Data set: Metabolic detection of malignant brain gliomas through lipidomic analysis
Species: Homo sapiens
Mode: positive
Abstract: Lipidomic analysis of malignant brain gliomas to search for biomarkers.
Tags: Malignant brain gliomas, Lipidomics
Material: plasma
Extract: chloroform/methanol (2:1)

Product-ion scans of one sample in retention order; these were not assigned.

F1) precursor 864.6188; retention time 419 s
60.082; I=3
71.074; I=1
86.097; I=17
104.108; I=1
125.000; I=9
184.073; I=100
185.077; I=2
806.569; I=12
807.572; I=4

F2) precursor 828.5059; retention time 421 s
60.082; I=3
71.074; I=2
86.097; I=19
98.985; I=1
104.108; I=1
125.000; I=11
146.981; I=1
184.073; I=100
185.077; I=5
828.500; I=7

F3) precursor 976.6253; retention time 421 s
71.074; I=2
86.097; I=18
98.985; I=2
104.107; I=2
125.000; I=11
184.073; I=100
185.077; I=3
918.574; I=25
919.577; I=9

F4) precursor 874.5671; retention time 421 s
86.097; I=23
125.000; I=9
146.982; I=5
184.073; I=100
185.077; I=3
654.575; I=2
655.522; I=7
784.585; I=12
838.589; I=7
874.578; I=4

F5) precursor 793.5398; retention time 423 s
86.097; I=26
125.000; I=9
146.982; I=6
184.073; I=100
185.077; I=8
522.356; I=14
523.360; I=6
542.490; I=13
666.483; I=5
725.557; I=19

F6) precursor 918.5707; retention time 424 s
71.074; I=2
86.097; I=19
98.985; I=1
104.107; I=2
125.000; I=11
184.073; I=100
185.077; I=3
918.575; I=21

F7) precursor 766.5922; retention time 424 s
60.082; I=3
86.097; I=14
104.107; I=2
125.000; I=8
184.073; I=100
185.077; I=3
496.340; I=18
497.343; I=3
734.569; I=3
766.595; I=1

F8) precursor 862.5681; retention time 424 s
86.097; I=21
125.000; I=12
184.073; I=100
185.077; I=4
252.268; I=5
264.268; I=41
265.272; I=4
282.279; I=4
520.509; I=11
862.573; I=11

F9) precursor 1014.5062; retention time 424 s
71.074; I=2
86.097; I=21
98.985; I=2
104.108; I=2
125.000; I=13
184.073; I=100
185.077; I=6
942.568; I=2
978.538; I=3
1014.512; I=12

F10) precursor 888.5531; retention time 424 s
86.097; I=18
87.100; I=1
104.108; I=2
125.000; I=10
184.073; I=100
185.077; I=9
186.078; I=3
829.579; I=7
830.489; I=7
831.501; I=2

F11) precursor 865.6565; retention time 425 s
60.082; I=3
71.074; I=2
86.097; I=20
125.000; I=11
184.073; I=100
185.077; I=7
264.268; I=3
265.272; I=3
806.571; I=2
807.577; I=2

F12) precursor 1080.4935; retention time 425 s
86.097; I=23
87.100; I=1
98.985; I=3
104.107; I=2
125.000; I=16
184.073; I=100
185.077; I=5
1080.497; I=28

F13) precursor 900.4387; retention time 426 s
71.074; I=2
86.097; I=19
98.984; I=1
104.107; I=1
125.000; I=11
184.073; I=100
185.077; I=5
900.440; I=10

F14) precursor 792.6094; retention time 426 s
60.082; I=3
86.097; I=16
104.107; I=2
125.000; I=8
184.073; I=100
185.077; I=4
522.356; I=17
523.358; I=3
725.557; I=2
792.600; I=2

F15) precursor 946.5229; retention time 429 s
71.074; I=2
86.097; I=20
98.985; I=2
104.108; I=2
125.000; I=13
146.981; I=2
184.073; I=100
185.077; I=4
848.550; I=2
946.524; I=8

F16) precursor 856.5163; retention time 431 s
60.082; I=4
86.097; I=21
87.100; I=2
104.108; I=2
125.000; I=11
184.073; I=100
185.077; I=10
186.078; I=2
671.535; I=2
856.511; I=6

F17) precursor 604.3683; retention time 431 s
197.012; I=8
213.006; I=10
214.986; I=17
229.001; I=26
265.074; I=8
281.069; I=7
297.065; I=6
427.251; I=100
428.254; I=24
569.332; I=6

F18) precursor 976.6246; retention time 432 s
86.097; I=19
104.107; I=2
125.000; I=10
146.982; I=3
184.073; I=100
185.077; I=4
918.577; I=21
919.582; I=8

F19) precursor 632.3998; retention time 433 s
59.061; I=100
157.015; I=9
184.073; I=13
189.136; I=9
375.253; I=11
427.250; I=79
428.249; I=12
489.775; I=9

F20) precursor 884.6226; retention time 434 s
86.097; I=15
104.108; I=1
125.000; I=7
184.073; I=100
185.077; I=3
700.619; I=1
701.626; I=1
826.571; I=23
827.577; I=7

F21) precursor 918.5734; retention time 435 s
71.074; I=2
86.097; I=21
104.107; I=2
125.000; I=10
146.981; I=2
184.073; I=100
185.077; I=4
850.546; I=2
860.531; I=2
918.575; I=15

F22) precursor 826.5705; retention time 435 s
60.082; I=4
71.074; I=2
86.097; I=20
104.107; I=1
125.000; I=10
184.073; I=100
185.077; I=3
826.573; I=12

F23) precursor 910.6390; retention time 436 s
86.097; I=15
104.108; I=2
125.000; I=8
184.073; I=100
185.077; I=3
784.583; I=2
816.613; I=5
817.613; I=2
852.592; I=13
853.598; I=4

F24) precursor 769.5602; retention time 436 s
59.061; I=2
60.082; I=4
71.074; I=1
86.097; I=20
98.985; I=1
104.107; I=2
125.000; I=11
184.073; I=100
185.077; I=3
769.561; I=3

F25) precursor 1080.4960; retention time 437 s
86.097; I=22
98.985; I=3
104.107; I=2
125.000; I=17
184.073; I=100
185.077; I=5
1080.498; I=31

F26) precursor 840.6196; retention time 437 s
60.082; I=4
86.097; I=17
104.107; I=1
125.000; I=9
184.073; I=100
185.077; I=3
198.089; I=1
782.569; I=16
783.573; I=5
808.587; I=1

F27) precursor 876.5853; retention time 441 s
71.074; I=2
86.097; I=19
98.985; I=1
104.107; I=1
125.000; I=9
146.982; I=1
184.073; I=100
185.077; I=3
876.587; I=15

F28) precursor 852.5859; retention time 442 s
60.082; I=4
86.097; I=18
104.108; I=1
125.000; I=10
184.073; I=100
185.077; I=3
852.588; I=12

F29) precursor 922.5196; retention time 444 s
71.074; I=2
86.097; I=20
98.985; I=1
104.107; I=2
125.000; I=11
184.073; I=100
185.077; I=4
922.526; I=14

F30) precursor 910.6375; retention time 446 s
71.074; I=1
86.097; I=17
104.107; I=1
125.000; I=9
184.073; I=100
185.077; I=3
283.019; I=1
852.588; I=20
853.589; I=5

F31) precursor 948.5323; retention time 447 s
71.074; I=1
86.097; I=20
98.985; I=1
104.107; I=2
125.000; I=11
146.982; I=3
184.073; I=100
185.077; I=4
948.522; I=9

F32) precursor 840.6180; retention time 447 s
60.082; I=3
71.074; I=1
86.097; I=16
104.107; I=1
125.000; I=8
184.073; I=100
185.077; I=3
782.569; I=16
783.572; I=5
808.582; I=1

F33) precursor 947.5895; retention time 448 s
71.074; I=2
86.097; I=22
98.985; I=1
125.000; I=11
146.982; I=8
184.073; I=100
185.077; I=3
653.510; I=4
654.516; I=2
887.426; I=1

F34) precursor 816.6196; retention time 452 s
60.082; I=3
71.074; I=1
86.097; I=16
104.107; I=2
125.000; I=8
184.073; I=100
185.077; I=3
758.568; I=16
759.571; I=5

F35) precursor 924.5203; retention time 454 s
71.074; I=1
86.097; I=18
98.985; I=1
104.107; I=1
125.000; I=12
184.073; I=100
185.077; I=6
924.523; I=16

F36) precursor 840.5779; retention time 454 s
60.082; I=4
71.074; I=2
86.097; I=17
104.107; I=2
125.000; I=11
184.073; I=100
185.077; I=3
782.565; I=2
808.586; I=4
840.587; I=8

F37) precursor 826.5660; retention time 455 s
60.082; I=5
71.074; I=2
86.097; I=19
104.107; I=2
125.000; I=10
184.073; I=100
185.077; I=3
826.575; I=11

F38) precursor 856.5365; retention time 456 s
60.082; I=3
86.097; I=19
104.107; I=2
125.000; I=10
184.073; I=100
185.077; I=6
784.585; I=7
785.585; I=2
820.563; I=3
856.539; I=4

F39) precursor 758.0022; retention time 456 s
60.081; I=3
71.074; I=1
86.097; I=17
104.107; I=1
125.000; I=9
184.073; I=100

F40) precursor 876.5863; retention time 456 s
71.074; I=1
86.097; I=19
104.107; I=2
125.000; I=11
184.073; I=100
185.077; I=3
588.342; I=1
784.585; I=2
816.610; I=1
876.581; I=10

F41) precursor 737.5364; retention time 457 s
60.082; I=3
86.097; I=13
125.000; I=7
184.073; I=100
185.077; I=3
280.263; I=1
554.470; I=13
555.475; I=3

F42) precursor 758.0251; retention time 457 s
60.082; I=4
71.074; I=2
86.097; I=19
98.985; I=1
104.107; I=1
125.000; I=12
184.073; I=100

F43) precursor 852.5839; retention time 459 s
60.082; I=3
71.074; I=1
86.097; I=17
104.108; I=1
125.000; I=10
184.073; I=100
185.077; I=3
852.586; I=12

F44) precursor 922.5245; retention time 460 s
71.074; I=1
86.097; I=19
98.985; I=2
104.107; I=1
125.000; I=12
184.073; I=100
185.077; I=3
922.525; I=16

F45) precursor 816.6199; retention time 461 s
60.082; I=3
86.097; I=13
104.108; I=1
125.000; I=8
184.073; I=100
185.077; I=3
758.569; I=17
759.571; I=5

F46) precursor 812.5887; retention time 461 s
60.082; I=3
81.071; I=2
86.097; I=21
95.086; I=2
104.107; I=3
125.000; I=9
184.073; I=100
185.076; I=3
627.537; I=2
812.595; I=12

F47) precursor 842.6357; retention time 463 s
60.082; I=3
71.074; I=1
86.097; I=18
104.107; I=1
125.000; I=9
184.073; I=100
185.077; I=3
784.584; I=15
785.589; I=4

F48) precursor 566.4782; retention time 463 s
59.061; I=3
69.071; I=1
81.071; I=2
95.086; I=3
98.060; I=3
262.252; I=3
280.263; I=100
281.267; I=10
490.461; I=18
491.466; I=3

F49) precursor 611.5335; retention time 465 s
59.061; I=4
67.055; I=2
81.071; I=2
88.113; I=2
95.086; I=2
102.128; I=1
280.263; I=100
281.267; I=11
490.461; I=26
491.464; I=6

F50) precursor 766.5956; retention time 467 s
60.082; I=3
86.097; I=14
104.107; I=2
125.000; I=7
184.073; I=100
185.077; I=3
496.340; I=18
497.342; I=3
625.519; I=2
734.568; I=3

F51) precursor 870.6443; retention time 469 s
86.097; I=17
87.100; I=1
104.107; I=3
125.000; I=9
184.073; I=100
185.077; I=5
186.078; I=2
812.593; I=14
813.591; I=5

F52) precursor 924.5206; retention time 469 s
71.074; I=2
86.097; I=20
98.985; I=2
104.108; I=1
125.000; I=12
184.073; I=100
185.077; I=5
924.523; I=14

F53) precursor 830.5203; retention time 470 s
60.082; I=4
71.074; I=1
86.097; I=19
104.107; I=1
125.000; I=10
184.073; I=100
185.077; I=3
830.521; I=12

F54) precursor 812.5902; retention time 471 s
59.061; I=3
60.082; I=3
71.074; I=1
86.097; I=16
104.108; I=2
125.000; I=9
184.073; I=100
185.077; I=3
812.596; I=10

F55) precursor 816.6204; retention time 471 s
60.082; I=3
71.074; I=1
86.097; I=16
104.107; I=1
125.000; I=8
184.073; I=100
185.077; I=4
758.569; I=18
759.573; I=5

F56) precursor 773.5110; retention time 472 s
59.061; I=3
60.082; I=4
71.074; I=1
86.097; I=17
104.107; I=2
125.000; I=11
184.073; I=100
185.077; I=3
198.090; I=1
773.512; I=4

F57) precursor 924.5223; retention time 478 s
71.074; I=2
86.097; I=19
98.984; I=1
104.107; I=2
125.000; I=11
184.073; I=100
185.077; I=6
924.522; I=17

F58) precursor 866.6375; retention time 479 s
60.082; I=3
71.074; I=1
86.097; I=16
104.107; I=1
125.000; I=9
184.073; I=100
185.077; I=3
808.582; I=13
809.587; I=4

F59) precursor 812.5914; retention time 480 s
59.061; I=2
60.082; I=4
86.097; I=18
87.100; I=1
104.108; I=2
125.000; I=11
184.073; I=100
185.077; I=8
186.078; I=2
812.593; I=9

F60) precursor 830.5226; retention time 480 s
60.082; I=4
71.074; I=2
86.097; I=22
104.107; I=2
125.000; I=10
146.982; I=6
184.073; I=100
185.077; I=3
647.500; I=3
771.488; I=2
